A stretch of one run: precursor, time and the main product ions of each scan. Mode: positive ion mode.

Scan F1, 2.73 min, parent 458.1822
strong (>30%): 219.081 251.107 282.150
medium (5-30%): 191.086 207.081 220.085 236.084 252.112 283.152 458.181
weak (<5%): 239.106

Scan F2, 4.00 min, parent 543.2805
strong (>30%): 271.206 329.213 331.229 347.223
medium (5-30%): 141.017 159.113 161.096 187.111 225.163 243.181 253.196 254.201 255.175 265.197 269.194 272.209 283.209 287.203 295.207 299.206 301.221 311.201 313.216 314.214 330.216 348.225 365.227 369.197

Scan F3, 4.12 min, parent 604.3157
strong (>30%): 138.055 168.065 186.076 204.087 431.280
medium (5-30%): 126.055 135.119 139.059 144.066 161.131 189.162 205.088 285.259 355.262 373.273 432.277
weak (<5%): 98.061 109.030 147.116 356.269

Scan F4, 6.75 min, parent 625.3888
strong (>30%): 622.029 623.030
medium (5-30%): 540.008 625.384

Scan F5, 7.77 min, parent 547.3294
strong (>30%): 319.111 375.172 431.235 509.279
medium (5-30%): 263.054 320.114 376.177 377.177 432.244 433.241 487.297 510.283

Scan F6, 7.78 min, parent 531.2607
strong (>30%): 531.263
medium (5-30%): 375.173 376.176
weak (<5%): 432.227

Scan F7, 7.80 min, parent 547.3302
strong (>30%): 375.173 509.282
medium (5-30%): 263.050 319.109 376.175 431.239 432.238 487.297 510.278

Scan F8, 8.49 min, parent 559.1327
strong (>30%): 559.131
weak (<5%): 559.431

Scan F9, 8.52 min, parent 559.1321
strong (>30%): 559.133
medium (5-30%): 80.947

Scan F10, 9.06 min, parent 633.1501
strong (>30%): 633.150
weak (<5%): 223.065 242.846 283.047 284.817 287.007 355.069 356.070 357.075

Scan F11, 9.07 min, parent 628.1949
strong (>30%): 223.065 285.010 355.071 356.073
medium (5-30%): 224.070 225.044 226.038 266.999 267.997 281.054 282.044 283.053 297.080 299.061 341.016 357.066 359.036 360.029 371.104 372.106 373.094

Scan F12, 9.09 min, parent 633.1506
strong (>30%): 633.149
weak (<5%): 283.265 356.077

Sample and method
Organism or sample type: Homo sapiens
MS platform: maXis
Study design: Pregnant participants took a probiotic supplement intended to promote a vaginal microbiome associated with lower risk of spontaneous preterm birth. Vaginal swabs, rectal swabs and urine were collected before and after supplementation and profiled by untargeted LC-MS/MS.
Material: urine
Method: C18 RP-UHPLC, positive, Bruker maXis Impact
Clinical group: pregnant
Treatment: after probiotic supplement
Study: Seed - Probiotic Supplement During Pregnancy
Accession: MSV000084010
